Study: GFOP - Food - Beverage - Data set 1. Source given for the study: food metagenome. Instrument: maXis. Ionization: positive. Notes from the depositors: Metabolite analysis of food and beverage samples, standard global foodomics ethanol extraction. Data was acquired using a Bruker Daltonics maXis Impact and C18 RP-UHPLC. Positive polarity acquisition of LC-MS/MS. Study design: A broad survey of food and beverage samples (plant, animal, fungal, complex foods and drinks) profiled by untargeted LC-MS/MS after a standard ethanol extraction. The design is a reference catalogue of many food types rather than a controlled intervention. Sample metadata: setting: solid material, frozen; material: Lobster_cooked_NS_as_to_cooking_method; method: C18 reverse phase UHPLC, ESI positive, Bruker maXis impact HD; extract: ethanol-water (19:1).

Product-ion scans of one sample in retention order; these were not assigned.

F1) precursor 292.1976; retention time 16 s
70.0670 (3), 116.0702 (10), 118.0863 (100), 119.0871 (5), 130.0976 (5), 138.0543 (4), 156.0415 (37), 158.0392 (2), 158.0909 (7), 175.1193 (56), 176.1237 (6), 219.0797 (2)

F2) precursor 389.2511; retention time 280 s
227.1261 (55), 228.1316 (5), 389.2520 (100)

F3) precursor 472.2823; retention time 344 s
86.0973 (26), 104.1074 (80), 124.9985 (31), 184.0737 (100), 185.0795 (6), 258.1093 (8), 472.2797 (29)

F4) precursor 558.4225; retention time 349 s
104.1106 (21), 117.0903 (50), 175.1341 (54), 184.0726 (100), 540.3057 (33)

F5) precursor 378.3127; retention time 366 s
95.0623 (12), 124.0072 (10), 305.2964 (100), 306.2597 (5), 306.2961 (27), 332.3034 (40), 333.3089 (17), 334.3228 (32), 335.3226 (6), 378.3126 (60)

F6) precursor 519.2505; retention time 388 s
79.0570 (3), 104.1085 (6), 120.9667 (12), 124.9982 (5), 145.1039 (2), 157.1013 (4), 164.0084 (11), 184.0733 (100), 185.0737 (3), 186.0826 (3), 194.9977 (4), 201.1664 (3), 341.1788 (7), 359.2592 (17), 360.2625 (4), 381.2445 (11), 477.1685 (11), 479.2141 (19), 480.2274 (3), 495.1841 (6), 496.1882 (3)

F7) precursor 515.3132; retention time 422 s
86.0972 (2), 104.1071 (40), 146.9818 (15), 184.0730 (12), 313.2739 (26), 314.2771 (4), 327.2898 (3), 328.2915 (3), 334.9587 (3), 415.2199 (3), 459.2486 (100), 460.2512 (13), 478.3273 (8), 485.7751 (4), 515.3134 (4)

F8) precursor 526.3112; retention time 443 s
85.1026 (2), 88.0398 (3), 95.0871 (3), 98.9854 (4), 104.1061 (5), 155.0110 (9), 173.0194 (8), 184.0736 (32), 185.0759 (6), 285.2764 (2), 341.3056 (100), 342.3076 (24), 343.3149 (3), 354.3026 (9), 385.2724 (12), 386.2784 (4), 387.2814 (3), 421.2754 (2), 524.3663 (4)

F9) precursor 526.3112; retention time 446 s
95.0839 (2), 98.9842 (3), 104.1089 (2), 106.0512 (2), 125.0012 (3), 155.0130 (6), 173.0187 (4), 184.0735 (100), 185.0766 (8), 258.1090 (3), 341.2477 (4), 341.3055 (54), 342.3114 (12), 354.3033 (7), 385.2729 (17), 386.2772 (5), 387.2835 (4), 524.3767 (5)

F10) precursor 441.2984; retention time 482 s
85.0319 (3), 88.0417 (2), 184.0744 (2), 367.1871 (2), 381.2998 (5), 383.3208 (2), 438.3028 (2), 441.2971 (100)

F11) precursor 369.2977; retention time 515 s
311.2938 (26), 312.2955 (5), 369.2965 (100)

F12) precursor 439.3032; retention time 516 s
100.0783 (4), 128.0701 (61), 142.0858 (7), 145.0889 (3), 184.0794 (4), 188.0710 (3), 188.0952 (5), 218.1536 (13), 219.1578 (9), 339.2211 (10), 391.2184 (6), 394.3672 (13), 395.3736 (5), 437.2817 (6), 439.3028 (100)

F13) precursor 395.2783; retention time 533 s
125.0001 (17), 156.1730 (16), 184.0744 (53), 236.2401 (15), 256.2985 (46), 264.2631 (18), 282.3144 (27), 284.3340 (58), 285.3347 (20), 395.2751 (100)

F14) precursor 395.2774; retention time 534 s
130.9995 (7), 156.1747 (19), 174.9924 (14), 184.0714 (21), 184.2021 (14), 256.2993 (30), 282.3058 (9), 283.3214 (7), 284.3291 (44), 363.1852 (9), 395.2797 (100)

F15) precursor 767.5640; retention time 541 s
184.0734 (47), 185.0760 (2), 395.2770 (100), 396.2801 (23), 397.2822 (3)

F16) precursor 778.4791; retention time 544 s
146.9811 (5), 184.0735 (100), 185.0776 (7), 337.2778 (2), 385.2715 (3), 389.3058 (11), 390.3073 (2), 392.2901 (3), 421.2915 (4), 595.4108 (4), 596.4121 (2), 599.5009 (2), 619.4725 (2), 621.4810 (2), 637.5554 (23), 638.5621 (10), 639.5673 (4), 719.4044 (5), 720.4126 (2), 778.4825 (3)

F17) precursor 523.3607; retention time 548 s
104.1075 (1), 184.0737 (7), 185.0744 (1), 211.0922 (1), 385.2730 (2), 509.3891 (1), 520.3682 (1), 520.5723 (1), 521.3474 (6), 521.4394 (1), 523.3608 (100)

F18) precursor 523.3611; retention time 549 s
125.0919 (3), 171.0995 (2), 184.0718 (19), 227.1294 (4), 245.1348 (5), 339.2895 (7), 385.2730 (10), 520.3666 (5), 521.3786 (16), 523.3620 (100)

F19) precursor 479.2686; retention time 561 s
125.0067 (34), 184.0745 (35), 256.2927 (35), 339.2863 (57), 479.2724 (100)

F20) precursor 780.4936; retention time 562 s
86.0970 (4), 119.0857 (3), 146.9819 (13), 184.0735 (100), 185.0770 (3), 389.3049 (3), 575.4451 (6), 576.4482 (2), 597.4288 (27), 598.4294 (12), 599.4347 (2), 637.5551 (4), 638.5603 (2), 721.4192 (37), 722.4219 (17), 723.4283 (4), 777.5703 (2), 780.4933 (26)

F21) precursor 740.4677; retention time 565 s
91.0552 (3), 95.0860 (2), 105.0705 (2), 107.0847 (4), 109.1022 (2), 117.0701 (3), 119.0849 (3), 121.1013 (4), 125.0013 (3), 129.0714 (3), 131.0861 (5), 135.1168 (3), 145.1006 (7), 147.1164 (3), 157.1019 (2), 159.1144 (2), 161.1318 (3), 168.0778 (5), 171.1176 (3), 173.1303 (3), 184.0736 (100), 185.0771 (7), 185.1339 (3), 187.1500 (3), 199.1465 (2), 311.2958 (3), 328.2631 (3), 357.2403 (5), 359.2575 (35), 360.2605 (8), 382.2145 (11), 383.2169 (3), 601.4646 (10), 602.4686 (5), 603.5305 (2), 737.5095 (3)

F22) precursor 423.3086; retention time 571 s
86.0965 (3), 121.1004 (4), 132.1061 (4), 156.1755 (3), 172.2067 (3), 173.0123 (5), 174.9891 (5), 184.0719 (5), 184.2070 (9), 189.0077 (4), 203.0200 (5), 282.3167 (3), 284.3317 (10), 285.3387 (5), 312.3620 (7), 313.3637 (3), 423.3084 (100)

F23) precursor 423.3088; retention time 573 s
86.0966 (2), 118.9693 (2), 124.9990 (2), 145.0852 (2), 156.1764 (2), 167.0368 (3), 172.2057 (2), 181.0523 (2), 184.0748 (2), 184.2055 (7), 187.0026 (2), 282.3177 (4), 284.3298 (16), 285.3292 (4), 312.3588 (6), 313.2714 (5), 313.3657 (2), 315.2814 (2), 395.2292 (2), 423.3075 (100)

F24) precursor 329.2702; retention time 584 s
82.0663 (4), 86.0976 (12), 96.0812 (2), 98.9844 (4), 124.9999 (24), 184.0729 (100), 185.0750 (5), 208.2062 (69), 209.2101 (12), 236.2371 (2), 284.2933 (3)

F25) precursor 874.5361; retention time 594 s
146.9822 (7), 184.0735 (100), 185.0765 (24), 186.0782 (12), 691.4702 (17), 692.4734 (8), 815.4618 (10), 816.4669 (5), 870.5927 (10), 871.5960 (7), 874.5358 (15)

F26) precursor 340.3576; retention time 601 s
88.0762 (11), 125.0008 (1), 184.0727 (5), 208.2050 (3), 209.2102 (1), 338.3424 (6), 340.3574 (100)

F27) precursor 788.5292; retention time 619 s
184.0736 (100), 185.0769 (6), 647.5039 (46), 648.5075 (23), 649.5106 (5), 726.4563 (2)

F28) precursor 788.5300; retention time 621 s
184.0734 (100), 185.0765 (6), 647.5034 (26), 648.5078 (13), 649.5124 (3)

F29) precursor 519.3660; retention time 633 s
95.0823 (7), 135.1171 (9), 184.0743 (16), 208.2076 (11), 215.1276 (25), 216.1309 (6), 236.2372 (6), 264.2650 (9), 265.2564 (11), 270.3161 (13), 324.3239 (7), 409.3323 (42), 431.3166 (16), 432.3195 (8), 517.3735 (11), 519.3676 (100)

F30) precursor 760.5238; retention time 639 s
146.9818 (5), 168.0787 (9), 184.0736 (100), 185.0768 (5), 201.1642 (2), 265.2532 (4), 328.2638 (4), 339.2899 (20), 340.2930 (3), 359.2586 (3), 555.4780 (3), 577.4595 (5), 578.4623 (2), 623.5040 (75), 624.5074 (23), 701.4528 (15), 702.4563 (7), 760.5239 (11)

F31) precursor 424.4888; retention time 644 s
97.1051 (1), 137.0966 (1), 149.0980 (1), 163.1130 (3), 165.0913 (16), 177.0905 (4), 177.1249 (1), 187.1082 (1), 191.1079 (3), 205.1214 (4), 219.1347 (2), 242.2875 (2), 256.2973 (1), 317.2408 (1), 424.4877 (100)

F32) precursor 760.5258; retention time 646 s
95.0857 (3), 119.0856 (2), 121.1019 (2), 131.0854 (2), 135.1170 (2), 146.9809 (3), 168.0782 (3), 184.0735 (45), 185.0759 (3), 201.1642 (3), 265.2528 (5), 308.2964 (2), 328.2625 (5), 339.2898 (27), 340.2943 (4), 359.2595 (4), 577.4592 (3), 623.5040 (100), 624.5073 (28), 701.4518 (11), 702.4549 (5), 760.5266 (7)

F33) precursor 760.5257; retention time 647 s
95.0861 (2), 131.0852 (3), 135.1167 (2), 145.1022 (2), 146.9817 (5), 168.0786 (3), 184.0735 (73), 185.0771 (5), 201.1634 (3), 265.2513 (5), 328.2628 (5), 339.2896 (29), 340.2933 (4), 359.2575 (3), 393.3009 (2), 555.4767 (3), 577.4597 (5), 578.4633 (2), 623.5035 (100), 624.5064 (27), 701.4521 (16), 702.4562 (7), 760.5256 (10)

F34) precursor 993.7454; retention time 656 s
141.1624 (1), 993.7435 (100)

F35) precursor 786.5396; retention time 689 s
86.0982 (5), 146.9821 (10), 164.0080 (5), 168.0820 (3), 184.0731 (100), 185.0772 (14), 186.0763 (5), 581.4949 (9), 582.4938 (3), 603.4739 (23), 604.4795 (8), 605.4786 (3), 645.4852 (6), 646.4926 (3), 649.5248 (3), 727.4695 (46), 728.4718 (21), 729.4729 (6), 743.4722 (2), 783.5634 (4), 784.6076 (6), 786.5405 (37)

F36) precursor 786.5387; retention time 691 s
86.0975 (4), 120.9669 (2), 124.9972 (2), 146.9813 (10), 164.0077 (6), 168.0777 (3), 184.0732 (100), 185.0763 (17), 186.0779 (5), 581.4932 (8), 582.4962 (3), 603.4736 (17), 604.4803 (8), 605.4816 (2), 623.4997 (3), 645.4812 (7), 646.4868 (4), 649.5235 (3), 727.4672 (49), 728.4702 (21), 729.4789 (6), 743.4702 (5), 783.5529 (4), 784.6045 (5), 786.5369 (34)

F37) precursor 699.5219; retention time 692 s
184.0730 (100), 291.1925 (5), 317.2100 (5), 383.3167 (6), 699.5173 (45)

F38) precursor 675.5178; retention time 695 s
183.1777 (2), 184.0742 (24), 263.1630 (2), 293.2093 (10), 294.2121 (2), 321.2427 (11), 322.2440 (2), 355.2870 (4), 356.2880 (2), 383.3201 (3), 419.2716 (2), 425.3246 (2), 447.2685 (2), 447.3075 (9), 449.3170 (2), 559.4335 (3), 587.4612 (4), 588.4698 (2), 673.4453 (2), 673.5036 (14), 675.5167 (100)

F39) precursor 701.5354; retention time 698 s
184.0734 (86), 185.0784 (4), 293.2093 (7), 294.2069 (2), 317.2110 (2), 321.2448 (4), 409.3286 (4), 419.2700 (6), 431.3131 (3), 613.4811 (4), 614.4776 (2), 699.5184 (12), 701.5316 (100)

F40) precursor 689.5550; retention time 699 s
184.0733 (100), 185.0769 (7), 687.5179 (16)
